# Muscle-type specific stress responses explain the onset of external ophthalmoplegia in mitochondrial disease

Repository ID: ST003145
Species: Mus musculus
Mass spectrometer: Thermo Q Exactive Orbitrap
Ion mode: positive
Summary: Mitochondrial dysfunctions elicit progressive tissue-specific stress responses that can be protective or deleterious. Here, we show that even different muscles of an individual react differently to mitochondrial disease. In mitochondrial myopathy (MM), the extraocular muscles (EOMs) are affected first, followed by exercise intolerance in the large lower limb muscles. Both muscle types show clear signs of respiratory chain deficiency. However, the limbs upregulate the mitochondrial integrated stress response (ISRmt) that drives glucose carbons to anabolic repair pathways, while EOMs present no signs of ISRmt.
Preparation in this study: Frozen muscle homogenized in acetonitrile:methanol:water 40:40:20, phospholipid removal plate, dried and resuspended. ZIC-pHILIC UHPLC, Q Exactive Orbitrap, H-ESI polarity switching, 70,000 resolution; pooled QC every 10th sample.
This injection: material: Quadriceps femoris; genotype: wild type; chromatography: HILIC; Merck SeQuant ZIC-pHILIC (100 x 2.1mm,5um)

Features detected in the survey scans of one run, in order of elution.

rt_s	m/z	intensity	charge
120	332.279	9.5e5	-
120	324.253	8.9e5	-
120	311.314	8.6e5	-
120	340.248	8.1e5	-
120	304.212	7.5e5	-
120	286.238	7.1e5	-
120	331.204	6.6e5	-
120	286.201	6.5e5	-
120	343.248	6.3e5	-
120	327.216	5.9e5	-
120	342.264	5.7e5	-
120	283.282	5.7e5	-
120	374.196	5.7e5	-
120	239.201	5.0e5	-
120	368.316	4.6e5	-
120	265.180	4.6e5	-
120	352.306	4.5e5	-
120	364.248	4.5e5	-
120	308.280	4.4e5	-
120	445.233	4.1e5	-
120	418.280	4.1e5	-
120	303.217	4.1e5	-
120	386.253	3.9e5	-
121	280.263	2.0e6	1
121	229.180	1.5e6	-
121	253.180	1.3e6	-
121	289.180	1.3e6	-
121	334.251	1.2e6	-
121	308.222	1.2e6	-
121	303.195	1.1e6	-
121	318.227	1.1e6	-
121	305.211	1.0e6	-
121	329.280	9.1e5	-
121	258.206	9.0e5	-
121	251.200	8.9e5	-
121	328.248	8.7e5	-
121	225.185	8.5e5	-
121	278.186	8.3e5	-
121	281.102	7.7e5	-
121	346.258	7.7e5	-
121	338.232	7.0e5	-
121	227.201	6.9e5	-
121	258.116	6.7e5	-
121	320.207	6.3e5	-
121	287.164	6.2e5	-
121	119.049	5.7e5	-
121	273.206	5.7e5	-
121	259.190	5.5e5	-
121	790.379	5.4e5	-
121	307.190	5.4e5	-
121	358.222	5.2e5	-
121	312.217	5.2e5	-
121	357.169	5.2e5	-
121	274.238	5.1e5	-
121	325.201	4.8e5	-
121	335.221	4.6e5	-
121	294.206	4.6e5	-
121	328.212	4.4e5	-
121	278.211	4.2e5	-
121	312.253	4.2e5	-
121	256.263	4.1e5	-
121	384.295	3.8e5	-
121	300.253	3.8e5	-
121	344.207	3.5e5	-
121	438.285	3.3e5	-
121	436.270	3.3e5	-
121	287.185	3.3e5	-
121	347.279	3.1e5	-
121	317.175	3.1e5	-
122	307.227	2.0e6	-
122	257.175	1.9e6	-
122	105.070	1.8e6	-
122	272.258	1.8e6	-
122	121.065	1.6e6	-
122	273.169	1.5e6	-
122	262.165	1.2e6	-
122	288.217	1.1e6	-
122	272.186	1.1e6	-
122	249.206	1.0e6	-
122	278.248	8.8e5	-
122	283.190	8.7e5	-
122	265.143	8.6e5	-
122	250.180	7.9e5	-
122	345.263	7.2e5	-
122	291.232	7.2e5	-
122	300.217	7.1e5	-
122	281.175	7.0e5	-
122	269.175	6.0e5	-
122	301.180	5.6e5	-
122	113.060	5.6e5	-
122	299.185	5.2e5	-
122	372.274	5.0e5	-
122	304.248	4.9e5	-
122	314.232	4.9e5	-
122	374.290	4.8e5	-
122	135.117	4.6e5	-
122	376.233	4.5e5	-
122	263.164	4.5e5	-
122	229.122	4.3e5	-
122	305.175	4.2e5	-
122	480.353	4.0e5	-
122	388.233	3.8e5	-
122	291.159	3.6e5	-
122	362.253	3.2e5	-
123	248.149	1.8e6	-
123	259.154	1.7e6	-
123	239.128	1.5e6	-
123	255.195	1.1e6	-
123	199.169	1.0e6	-
123	454.150	1.0e6	-
123	369.170	9.5e5	-
123	294.243	8.9e5	-
123	249.185	8.7e5	-
123	404.228	8.5e5	-
123	332.207	7.9e5	-
123	254.211	7.9e5	-
123	247.154	7.3e5	-
123	234.170	7.0e5	-
123	320.222	6.2e5	-
123	247.133	6.2e5	-
123	306.191	6.1e5	-
123	273.185	5.8e5	-
123	264.196	4.8e5	-
123	218.175	4.1e5	-
123	285.185	3.8e5	-
123	264.159	3.5e5	-
123	334.201	3.3e5	-
125	348.202	2.0e6	-
125	231.123	1.9e6	-
125	239.164	1.8e6	-
125	233.138	1.3e6	-
125	309.227	1.2e6	-
125	185.154	1.2e6	-
125	217.143	1.2e6	-
125	306.206	9.6e5	-
125	255.159	9.5e5	-
125	185.081	9.1e5	-
125	167.070	8.9e5	-
125	130.159	8.7e5	-
125	289.237	8.4e5	-
125	266.139	8.1e5	-
125	171.138	7.9e5	-
125	334.186	7.6e5	-
125	258.170	7.0e5	-
125	213.185	7.0e5	-
125	219.174	6.6e5	-
125	309.170	6.6e5	-
125	253.143	6.5e5	-
125	409.162	5.8e5	-
125	331.175	5.3e5	-
125	171.065	5.3e5	-
125	292.175	4.9e5	-
125	271.154	4.6e5	-
125	382.259	4.1e5	-
125	195.174	3.8e5	-
125	203.091	3.4e5	-
126	199.133	2.1e6	-
126	213.148	1.9e6	-
126	201.149	1.7e6	-
126	215.164	1.5e6	-
126	199.097	1.3e6	-
126	241.180	1.3e6	-
126	221.117	1.3e6	-
126	209.154	1.2e6	-
126	195.138	1.2e6	-
126	240.196	1.1e6	-
126	203.128	1.0e6	-
126	326.254	1.0e6	-
126	287.200	8.8e5	-
126	237.185	8.8e5	-
126	272.222	8.4e5	-
126	223.169	8.3e5	-
126	245.138	8.1e5	-
126	231.138	7.6e5	-
126	237.148	7.5e5	-
126	360.238	6.7e5	-
126	264.181	6.5e5	-
126	288.180	6.1e5	-
126	256.154	6.0e5	-
126	327.008	5.9e5	-
126	271.169	5.5e5	-
126	362.181	5.3e5	-
126	245.175	5.2e5	-
126	280.191	4.9e5	-
126	296.186	4.5e5	-
126	362.217	4.4e5	-
126	284.186	4.1e5	-
126	439.269	3.8e5	-
126	285.170	3.8e5	-
126	434.243	3.5e5	-
126	261.148	3.4e5	-
126	121.101	3.3e5	-
126	121.028	3.3e5	-
126	278.175	3.0e5	-
127	268.191	2.0e6	-
127	225.148	1.9e6	-
127	304.175	1.7e6	-
127	181.122	1.3e6	-
127	211.169	1.2e6	-
127	249.112	1.2e6	-
127	197.154	1.1e6	-
127	204.105	1.1e6	-
127	137.060	9.4e5	-
127	229.107	8.0e5	-
127	151.075	7.9e5	-
127	235.169	7.4e5	-
127	242.211	6.6e5	-
127	267.159	6.2e5	-
127	226.217	5.6e5	-
127	123.080	5.2e5	-
127	139.112	4.3e5	-
127	257.138	4.2e5	-
127	294.192	4.1e5	-
127	277.165	3.8e5	-
127	422.238	3.5e5	-
127	230.139	3.3e5	-
128	187.097	1.8e6	-
128	185.117	1.7e6	-
128	252.159	1.5e6	-
128	191.164	1.5e6	-
128	346.222	9.5e5	-
128	207.102	8.0e5	-
128	231.159	5.9e5	-
128	250.144	5.1e5	-
128	163.118	5.1e5	-
128	161.096	4.7e5	-
128	256.227	4.5e5	-
128	274.142	4.4e5	-
128	248.165	4.1e5	-
128	163.075	3.9e5	-
128	131.086	3.7e5	-
129	229.143	1.8e6	-
129	175.112	1.5e6	-
129	205.122	1.3e6	-
129	207.159	1.2e6	-
129	289.216	1.1e6	-
129	223.133	1.0e6	-
129	149.060	1.0e6	-
129	193.159	9.0e5	-
129	332.170	8.5e5	-
129	189.127	6.9e5	-
129	234.149	6.7e5	-
129	163.104	6.6e5	-
129	203.143	6.2e5	-
129	175.148	5.4e5	-
129	608.385	5.2e5	-
129	211.096	4.8e5	-
129	320.170	4.6e5	-
129	101.060	4.3e5	-
129	276.217	3.9e5	-
129	256.191	3.4e5	-
129	219.102	3.2e5	-
130	229.199	1.8e6	-
130	366.212	1.7e6	-
130	227.164	1.7e6	-
130	200.201	1.6e6	-
130	195.102	1.6e6	-
130	227.128	1.3e6	-
130	520.333	1.3e6	-
130	221.154	1.2e6	-
130	290.160	1.1e6	-
130	183.138	1.0e6	-
130	107.049	9.4e5	-
130	173.081	8.8e5	-
130	225.112	8.7e5	-
130	192.138	8.6e5	-
130	158.154	8.5e5	-
130	564.359	7.9e5	-
130	118.065	7.1e5	-
130	274.165	6.6e5	-
130	349.186	6.5e5	-
130	306.155	4.9e5	-
130	226.144	4.1e5	-
130	203.107	3.9e5	-
130	390.212	3.9e5	-
130	217.162	3.8e5	-
130	178.159	3.3e5	-
130	288.196	3.3e5	-
132	214.180	2.0e6	-
132	211.133	1.8e6	-
132	476.306	1.7e6	1
132	238.120	1.6e6	-
132	217.107	1.6e6	-
132	200.165	1.6e6	-
132	180.159	1.4e6	-
132	222.149	1.3e6	-
132	213.112	1.0e6	-
132	153.091	9.0e5	-
132	266.174	6.7e5	-
132	275.237	5.9e5	-
132	578.338	5.0e5	-
132	314.217	4.8e5	-
132	220.133	4.5e5	-
132	279.170	4.4e5	-
132	350.217	4.4e5	-
132	125.096	4.0e5	-
132	199.181	3.9e5	-
132	240.159	3.7e5	-
132	184.170	3.5e5	-
132	273.254	3.5e5	-
133	232.133	1.5e6	-
133	246.170	1.4e6	-
133	234.134	1.4e6	-
133	169.122	1.3e6	-
133	188.164	1.1e6	-
133	209.117	9.3e5	-
133	242.175	9.0e5	-
133	319.259	8.4e5	-
133	191.107	6.9e5	-
133	271.206	6.9e5	-
133	204.159	6.2e5	-
133	277.141	6.1e5	-
133	237.169	5.8e5	-
133	167.143	5.5e5	-
133	534.311	5.3e5	-
133	194.154	4.5e5	-
133	180.175	4.5e5	-
133	208.170	4.3e5	-
133	155.070	4.1e5	-
133	178.123	4.1e5	-
133	214.123	4.1e5	-
133	318.155	4.0e5	-
133	298.186	3.5e5	-
134	336.201	2.0e6	1
134	188.128	1.8e6	-
134	187.133	1.3e6	-
134	245.186	1.2e6	-
134	301.165	1.2e6	-
134	172.170	1.1e6	-
134	248.186	8.5e5	-
134	270.191	8.4e5	-
134	107.070	7.4e5	-
134	216.123	7.0e5	-
134	189.112	6.2e5	-
134	289.249	5.2e5	-
134	287.149	4.8e5	-
134	133.101	4.6e5	-
134	204.138	4.0e5	-
134	341.157	4.0e5	-
134	191.128	3.9e5	-
134	163.148	3.6e5	-
134	268.212	3.3e5	-
135	157.086	1.8e6	-
135	186.149	1.3e6	-
135	139.075	9.1e5	-
135	273.221	9.1e5	-
135	202.107	7.5e5	-
135	193.122	7.0e5	-
135	219.123	6.9e5	-
135	177.091	6.9e5	-
135	149.096	6.0e5	-
135	230.248	5.9e5	-
135	181.086	5.7e5	-
135	123.117	5.4e5	-
135	165.127	5.4e5	-
135	257.222	5.3e5	-
135	276.144	5.0e5	-
135	253.164	4.7e5	-
135	224.165	4.6e5	-
135	85.065	4.4e5	-
135	181.159	4.2e5	-
135	150.058	3.7e5	-
135	338.181	3.6e5	-
135	240.143	3.4e5	-
135	380.192	3.4e5	-
135	144.138	3.3e5	-
135	262.201	3.2e5	-
135	284.207	2.4e5	-
136	215.128	1.8e6	-
136	232.154	9.8e5	-
136	210.113	7.4e5	-
136	127.112	4.8e5	-
136	220.118	4.3e5	-
136	189.091	4.2e5	-
136	59.049	3.7e5	-
136	276.253	3.7e5	-
136	202.131	3.7e5	-
137	420.259	1.7e6	1
137	190.090	1.5e6	-
137	268.175	1.1e6	-
137	490.286	8.4e5	-
137	254.160	6.4e5	-
137	223.144	5.3e5	-
137	262.128	4.9e5	-
137	226.165	4.5e5	-
137	115.075	4.4e5	-
137	236.128	3.7e5	-
137	203.091	2.7e5	-
137	97.065	2.4e5	-
139	208.133	1.2e6	-
139	81.045	1.0e6	-
139	150.091	1.0e6	-
139	327.201	8.8e5	-
139	149.117	8.6e5	-
139	180.138	7.9e5	-
139	146.118	6.0e5	-
139	113.096	5.3e5	-
139	73.065	5.1e5	-
139	260.258	4.8e5	-
140	212.164	1.8e6	-
